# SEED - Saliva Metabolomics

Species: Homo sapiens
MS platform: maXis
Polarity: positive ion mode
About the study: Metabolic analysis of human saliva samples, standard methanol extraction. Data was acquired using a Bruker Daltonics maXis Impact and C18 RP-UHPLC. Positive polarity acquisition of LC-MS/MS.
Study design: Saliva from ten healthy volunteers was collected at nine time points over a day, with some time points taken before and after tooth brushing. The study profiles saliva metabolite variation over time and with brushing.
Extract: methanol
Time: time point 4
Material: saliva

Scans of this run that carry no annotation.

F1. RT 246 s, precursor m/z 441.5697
110.0723 10000
136.0776 5264
396.1695 3689
285.1364 3613
86.0986 3022
257.1424 2676
235.1205 2515
269.0911 2345
414.1761 2327
132.1039 2140
155.0833 2050
367.1945 1774
381.1926 1527
212.1184 1497

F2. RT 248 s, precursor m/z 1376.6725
856.4421 10000
856.9429 9937
758.3799 6543
1220.6174 4971
857.4438 4639
1376.6720 4587
758.8793 4517
1220.1167 4197
1221.1240 3726
1033.5184 3093
1034.0201 2939
1074.4911 2717
759.3797 2286
1075.4948 2152

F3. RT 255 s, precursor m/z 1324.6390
355.1625 10000
1074.4927 5625
389.1853 5615
267.1360 5381
778.3889 5381
1142.5677 5181
728.3613 4629
226.1197 4309
778.8939 4282
1142.0710 3604
614.2969 3455
1075.4952 3347
1143.0682 3218
292.1316 3125

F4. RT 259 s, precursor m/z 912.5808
684.4295 10000
585.3612 7549
567.3510 5059
685.4332 4070
454.2672 2998
666.4182 2979
472.2769 2676
586.3643 2264
229.1550 1680
284.1980 1592
568.3538 1533
549.3395 1489
571.3455 1467
401.2392 1354

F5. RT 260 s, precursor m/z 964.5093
376.1870 10000
473.2404 7305
861.4511 4714
667.3455 4458
570.2920 3740
474.2444 3674
323.1730 2830
279.1353 2627
862.4529 2510
668.3492 1960
430.2462 1770
264.1719 1460
302.1523 1449
571.2964 1438

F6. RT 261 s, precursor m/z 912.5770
585.3602 10000
684.4312 9526
567.3527 7041
454.2669 3816
685.4355 3196
472.2798 3000
666.4173 3000
355.1635 2815
217.1396 2773
136.0775 2729
229.1573 2260
389.1828 2203
226.1201 2183
571.3458 2130

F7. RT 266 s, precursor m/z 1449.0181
729.3943 10000
730.3975 4204
535.2890 3916
632.3422 2798
438.2363 2174
614.3308 1421
536.2917 1169
876.4635 1153
633.3442 964
731.4008 943
1259.3363 840
1259.0040 787
1259.6686 643
877.4668 618

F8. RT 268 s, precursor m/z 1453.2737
729.3942 10000
730.3972 4897
535.2891 4302
632.3416 2798
438.2363 2493
614.3303 1550
536.2922 1437
731.3992 1432
633.3448 1305
876.4628 1114
1259.3373 786
439.2391 722
1259.6720 718
877.4659 684

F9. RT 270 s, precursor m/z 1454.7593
729.3939 10000
1454.7654 4490
730.3972 4387
535.2895 3982
632.3414 2695
438.2359 2125
614.3309 1450
536.2911 1179
731.3990 1143
876.4627 1099
633.3444 1072
1259.3367 801
1259.0031 696
1259.6682 686

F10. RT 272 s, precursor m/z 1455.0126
729.3938 10000
730.3969 3833
535.2876 3362
1455.0189 3142
632.3404 2583
438.2375 2179
614.3288 1393
536.2906 1105
876.4644 1078
731.4030 996
633.3464 850
439.2369 681
1259.3365 595
341.1843 467

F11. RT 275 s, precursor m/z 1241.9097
632.3418 10000
438.2357 5356
633.3427 3635
341.1834 3176
535.2903 3008
696.3717 2167
439.2382 1519
1024.5294 1216
195.1140 1160
536.2928 1046
779.4064 957
244.1306 921
1018.5344 914
634.3485 822

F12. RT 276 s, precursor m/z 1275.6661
729.3934 10000
1121.9263 9487
696.3729 8735
1121.5903 8086
1122.2595 8047
535.2896 5703
1122.5947 5083
438.2359 4783
730.3972 4302
632.3420 3870
697.3754 3672
1121.2584 3518
1018.5359 3118
1024.5264 3093

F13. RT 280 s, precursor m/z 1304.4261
729.3901 10000
535.2871 6216
438.2367 3708
730.3967 3599
632.3419 3137
614.3264 2522
850.4510 2395
1024.5254 2155
536.2911 1976
702.3549 1964
575.2928 1624
1302.1895 1542
633.3461 1453
1302.1083 1410

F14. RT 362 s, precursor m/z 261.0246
131.0022 10000
149.0131 3928
167.0219 2045
168.9780 567
70.0661 560
112.9903 547

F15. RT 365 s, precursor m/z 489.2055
246.9810 10000
228.9703 9731
397.1566 7524
415.1686 6401
131.0025 3230
149.0124 2732
264.9901 1940
398.1565 1476
416.1806 1040
167.0238 919
247.9829 908
341.1314 814
210.9582 803
229.9739 721

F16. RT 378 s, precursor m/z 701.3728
701.3730 10000
539.3206 1213
521.2010 420
644.0175 320
540.3215 292
198.9841 235
129.1013 230
120.0776 218

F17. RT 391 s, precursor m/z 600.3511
188.0927 10000
516.3090 9375
122.0604 4871
220.0377 3757
152.0720 2925
276.0632 2363
517.3143 2363
140.0715 1488
170.0829 1222
206.1039 1090
189.0965 940
546.3184 934
518.3233 923
277.0654 735

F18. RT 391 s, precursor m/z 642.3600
339.2895 10000
558.3204 3938
188.0924 3560
340.2947 3066
540.3088 1807
152.0705 1100
559.3233 1060
606.3389 986
140.0703 737
206.1022 707
170.0809 574
106.0656 570
541.3136 526
220.0354 522

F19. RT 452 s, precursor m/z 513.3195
104.1073 10000
184.0738 6621
510.3930 4629
341.3049 2283
511.3955 2063
125.0007 1707
105.1117 797
185.0768 464
166.0621 424
98.9850 421

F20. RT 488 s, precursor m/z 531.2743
119.0856 10000
120.0897 1229
135.0833 1158
133.0637 875
263.1237 526
111.0462 512

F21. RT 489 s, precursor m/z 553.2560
553.2571 10000
550.6308 1123
551.6334 809
419.1782 725
254.8213 180
551.3676 171

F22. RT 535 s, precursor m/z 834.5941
236.2386 10000
492.4775 7920
264.2703 7051
184.0735 6753
493.4827 2891
237.2422 2014
254.2483 1436
816.5836 1394
474.4661 1342
282.2807 1088
265.2723 884
462.4688 781
224.2375 742
252.2682 695

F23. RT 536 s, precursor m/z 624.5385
622.0291 10000
355.0706 3071
623.0313 1664
540.0074 1175
223.0644 1091
299.0623 975
285.0113 824
225.0437 619
359.0296 594
371.1020 588
356.0724 574
115.0882 507
267.0010 488
477.9904 481

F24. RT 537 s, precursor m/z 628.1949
355.0710 10000
223.0648 4978
299.0628 3694
356.0719 3564
285.0098 3538
357.0674 2206
359.0296 2090
225.0428 1996
267.0004 1938
371.1009 1737
281.0513 1635
341.0183 1370
224.0634 1176
300.0629 991

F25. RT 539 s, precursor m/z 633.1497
633.1500 10000
357.0692 2286
137.0689 2025
356.0756 1327
519.4357 1277
301.0565 1177
299.0603 947
223.0636 903
355.0692 860
300.0681 791
225.0426 779
373.1013 698
359.0296 685
494.4582 660

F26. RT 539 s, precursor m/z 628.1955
264.2695 10000
355.0706 9111
223.0625 3137
299.0632 2898
356.0692 2812
265.2731 1954
285.0100 1895
281.0542 1724
359.0314 1687
225.0448 1681
224.0647 1298
429.0878 1249
300.0612 1243
388.1160 1060

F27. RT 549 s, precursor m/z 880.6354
184.0737 10000
556.5290 4836
538.5189 4592
536.5004 4250
264.2684 2947
554.5131 2375
539.5242 2218
557.5327 2020
282.2803 1979
305.9814 1412
810.5922 1273
283.0200 1138
518.4897 1107
495.3020 985

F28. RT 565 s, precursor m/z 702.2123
355.0702 10000
356.0714 4199
223.0640 4177
299.0624 3833
359.0292 3313
371.1012 2888
285.0097 2798
429.0888 2465
341.0193 2211
281.0520 2041
357.0678 1974
225.0444 1600
360.0289 1392
266.9993 1293

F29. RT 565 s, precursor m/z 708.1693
708.1699 10000
357.0698 946
358.0706 654
301.0619 536
184.0731 518
223.0624 509
361.0285 446
355.0725 435
356.0735 426
224.0660 409
287.0092 404
299.0636 400
225.0619 351
359.0658 350

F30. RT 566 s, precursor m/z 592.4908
142.9393 10000
592.4929 2458
589.4359 1149
310.3130 1096
311.3095 1049
589.4957 955
511.2798 928
529.2983 721
590.4274 721
104.1068 628
411.3866 608
235.1322 528
